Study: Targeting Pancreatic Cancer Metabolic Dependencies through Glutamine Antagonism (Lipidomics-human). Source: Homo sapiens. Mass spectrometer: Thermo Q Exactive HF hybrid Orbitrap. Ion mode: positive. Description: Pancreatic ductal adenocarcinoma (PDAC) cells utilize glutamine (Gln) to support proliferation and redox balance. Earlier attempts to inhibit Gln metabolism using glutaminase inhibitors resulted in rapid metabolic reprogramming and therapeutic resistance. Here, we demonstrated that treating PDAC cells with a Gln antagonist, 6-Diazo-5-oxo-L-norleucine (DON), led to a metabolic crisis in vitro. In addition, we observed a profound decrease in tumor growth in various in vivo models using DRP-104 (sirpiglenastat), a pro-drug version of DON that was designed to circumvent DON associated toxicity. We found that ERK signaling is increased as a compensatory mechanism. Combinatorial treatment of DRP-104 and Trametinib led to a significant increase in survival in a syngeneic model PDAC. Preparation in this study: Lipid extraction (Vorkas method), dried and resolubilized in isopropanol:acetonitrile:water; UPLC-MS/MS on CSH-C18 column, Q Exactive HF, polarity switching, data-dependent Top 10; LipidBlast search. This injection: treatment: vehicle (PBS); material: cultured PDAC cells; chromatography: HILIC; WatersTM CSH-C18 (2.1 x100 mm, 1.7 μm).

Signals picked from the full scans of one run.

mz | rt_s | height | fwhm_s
485.978 | 399 | 2.0e4 | 14
289.040 | 401 | 2.9e4 | 11
158.081 | 401 | 2.5e4 | 24
121.966 | 401 | 2.3e4 | 84
149.060 | 402 | 1.5e5 | 6
121.473 | 402 | 5.4e4 | 6
267.058 | 402 | 4.4e4 | 15
84.045 | 402 | 3.4e4 | 21
77.745 | 402 | 3.3e4 | 11
252.048 | 402 | 2.7e4 | 31
121.539 | 402 | 2.3e4 | 4
258.170 | 404 | 4.6e4 | 18
146.118 | 404 | 3.2e4 | 27
229.155 | 405 | 1.7e5 | 18
170.092 | 405 | 4.4e4 | 55
216.142 | 405 | 2.7e4 | 22
240.107 | 405 | 2.3e4 | 10
148.039 | 406 | 1.4e5 | 19
212.152 | 406 | 1.3e5 | 14
115.087 | 406 | 1.2e5 | 14
212.041 | 406 | 1.2e5 | 15
77.746 | 406 | 8.5e4 | 14
236.073 | 406 | 7.5e4 | 26
120.066 | 406 | 7.1e4 | 13
244.025 | 406 | 5.5e4 | 29
77.734 | 406 | 4.6e4 | 11
445.164 | 406 | 3.7e4 | 31
77.778 | 406 | 3.7e4 | 30
127.123 | 406 | 2.6e4 | 14
137.069 | 406 | 2.4e4 | 19
285.052 | 406 | 2.2e4 | 32
77.745 | 408 | 6.9e4 | 7
330.059 | 408 | 6.5e4 | 17
121.452 | 408 | 5.9e4 | 15
77.735 | 408 | 5.8e4 | 15
103.073 | 408 | 5.6e4 | 19
188.032 | 408 | 5.4e4 | 17
167.128 | 408 | 5.2e4 | 13
77.768 | 408 | 4.4e4 | 11
102.055 | 408 | 4.3e4 | 25
190.050 | 408 | 3.2e4 | 19
220.118 | 408 | 2.7e4 | 11
234.142 | 408 | 2.2e4 | 32
732.553 | 408 | 2.1e4 | 19
118.089 | 408 | 1.9e4 | 15
194.085 | 409 | 1.7e5 | 114
193.095 | 409 | 1.4e5 | 28
235.080 | 409 | 1.4e5 | 30
144.066 | 409 | 1.2e5 | 20
245.060 | 409 | 1.1e5 | 22
77.768 | 409 | 9.8e4 | 19
121.496 | 409 | 9.7e4 | 13
119.073 | 409 | 7.8e4 | 15
83.061 | 409 | 7.3e4 | 9
77.780 | 409 | 6.9e4 | 13
211.054 | 409 | 5.7e4 | 13
407.138 | 409 | 4.0e4 | 18
421.137 | 409 | 3.8e4 | 18
404.217 | 409 | 3.6e4 | 7
121.495 | 409 | 3.6e4 | 21
132.053 | 409 | 3.3e4 | 17
77.750 | 409 | 2.7e4 | 18
130.967 | 409 | 2.5e4 | 112
77.739 | 409 | 2.4e4 | 9
93.472 | 409 | 2.3e4 | 10
95.050 | 409 | 2.1e4 | 17
209.069 | 409 | 2.1e4 | 33
121.481 | 409 | 2.0e4 | 15
77.783 | 409 | 1.9e4 | 15
121.466 | 409 | 1.8e4 | 14
129.132 | 411 | 1.4e5 | 12
121.517 | 411 | 1.4e5 | 4
121.473 | 411 | 1.3e5 | 7
77.039 | 411 | 8.2e4 | 11
77.733 | 411 | 7.6e4 | 8
125.108 | 411 | 6.5e4 | 30
77.768 | 411 | 5.4e4 | 7
397.110 | 411 | 5.3e4 | 17
121.449 | 411 | 4.8e4 | 8
213.094 | 411 | 4.2e4 | 11
150.027 | 411 | 3.9e4 | 21
261.121 | 411 | 3.7e4 | 173
77.773 | 411 | 3.5e4 | 13
103.074 | 411 | 3.3e4 | 9
120.394 | 411 | 3.3e4 | 13
121.430 | 411 | 3.0e4 | 11
121.504 | 411 | 2.8e4 | 12
393.078 | 411 | 2.6e4 | 11
100.094 | 411 | 2.6e4 | 13
110.074 | 411 | 2.6e4 | 13
166.556 | 411 | 2.5e4 | 15
121.525 | 411 | 2.4e4 | 14
77.712 | 411 | 2.2e4 | 13
77.778 | 411 | 1.9e4 | 25
348.002 | 411 | 1.9e4 | 19
234.012 | 411 | 1.9e4 | 23
121.078 | 412 | 1.2e5 | 15
77.780 | 412 | 8.1e4 | 12
93.070 | 412 | 8.0e4 | 17
121.496 | 412 | 7.4e4 | 10
77.735 | 412 | 7.2e4 | 11
121.451 | 412 | 5.6e4 | 6
244.063 | 412 | 4.2e4 | 15
119.769 | 412 | 3.9e4 | 11
165.579 | 412 | 3.8e4 | 11
269.026 | 412 | 3.6e4 | 14
77.724 | 412 | 3.5e4 | 18
544.218 | 412 | 3.4e4 | 9
166.596 | 412 | 3.3e4 | 13
251.054 | 412 | 3.2e4 | 29
485.808 | 412 | 3.0e4 | 11
165.619 | 412 | 2.6e4 | 18
104.062 | 412 | 2.6e4 | 13
119.794 | 412 | 2.5e4 | 17
170.118 | 412 | 2.4e4 | 47
262.116 | 412 | 2.4e4 | 17
123.082 | 412 | 2.2e4 | 15
340.393 | 412 | 2.2e4 | 17
276.144 | 412 | 2.1e4 | 24
77.791 | 412 | 2.1e4 | 20
120.370 | 412 | 2.0e4 | 14
315.300 | 412 | 1.9e4 | 33
280.263 | 412 | 1.9e4 | 36
163.988 | 412 | 1.8e4 | 10
121.517 | 413 | 1.6e5 | 7
121.474 | 413 | 1.4e5 | 16
158.090 | 413 | 1.4e5 | 15
198.096 | 413 | 1.3e5 | 18
77.745 | 413 | 1.3e5 | 9
114.073 | 413 | 1.3e5 | 14
140.079 | 413 | 1.1e5 | 15
77.780 | 413 | 8.3e4 | 10
102.047 | 413 | 8.0e4 | 15
178.118 | 413 | 7.7e4 | 17
369.112 | 413 | 7.6e4 | 17
77.734 | 413 | 7.6e4 | 5
110.078 | 413 | 7.3e4 | 14
121.539 | 413 | 7.1e4 | 10
391.093 | 413 | 5.8e4 | 18
294.154 | 413 | 5.6e4 | 19
121.065 | 413 | 4.8e4 | 17
148.076 | 413 | 4.5e4 | 13
77.774 | 413 | 4.4e4 | 14
165.114 | 413 | 4.1e4 | 60
121.507 | 413 | 3.9e4 | 18
127.098 | 413 | 3.9e4 | 13
207.113 | 413 | 3.7e4 | 12
760.583 | 413 | 3.6e4 | 18
121.529 | 413 | 3.5e4 | 19
121.430 | 413 | 3.3e4 | 15
415.060 | 413 | 3.2e4 | 12
255.086 | 413 | 3.1e4 | 25
125.954 | 413 | 3.1e4 | 8
313.175 | 413 | 3.0e4 | 25
185.111 | 413 | 2.9e4 | 12
105.074 | 413 | 2.9e4 | 41
226.024 | 413 | 2.8e4 | 20
77.763 | 413 | 2.6e4 | 17
77.757 | 413 | 2.4e4 | 18
77.803 | 413 | 2.2e4 | 19
93.473 | 413 | 2.2e4 | 19
415.120 | 413 | 2.1e4 | 13
77.785 | 413 | 2.1e4 | 15
121.562 | 413 | 2.0e4 | 19
77.751 | 413 | 1.9e4 | 11
724.754 | 413 | 1.8e4 | 5
212.039 | 414 | 1.5e5 | 17
121.518 | 414 | 1.3e5 | 10
167.084 | 414 | 1.3e5 | 15
121.475 | 414 | 1.2e5 | 5
77.769 | 414 | 1.2e5 | 6
105.070 | 414 | 6.6e4 | 15
379.139 | 414 | 5.8e4 | 13
121.541 | 414 | 5.6e4 | 15
486.166 | 414 | 3.1e4 | 13
85.077 | 414 | 2.8e4 | 7
77.757 | 414 | 2.7e4 | 17
113.097 | 414 | 2.4e4 | 11
164.067 | 414 | 2.2e4 | 88
79.055 | 414 | 2.2e4 | 10
248.170 | 414 | 2.1e4 | 32
77.776 | 414 | 2.0e4 | 25
220.178 | 414 | 1.8e4 | 22
212.149 | 415 | 1.2e5 | 12
77.770 | 415 | 1.1e5 | 5
77.747 | 415 | 1.0e5 | 5
98.078 | 415 | 9.2e4 | 15
168.069 | 415 | 7.6e4 | 31
121.497 | 415 | 7.5e4 | 7
121.476 | 415 | 7.2e4 | 5
121.521 | 415 | 5.6e4 | 7
121.108 | 415 | 4.9e4 | 13
160.097 | 415 | 4.7e4 | 13
174.107 | 415 | 4.3e4 | 15
401.121 | 415 | 4.0e4 | 12
286.086 | 415 | 3.9e4 | 19
132.081 | 415 | 3.8e4 | 22
83.059 | 415 | 3.6e4 | 15
344.581 | 415 | 3.3e4 | 24
204.042 | 415 | 2.4e4 | 7
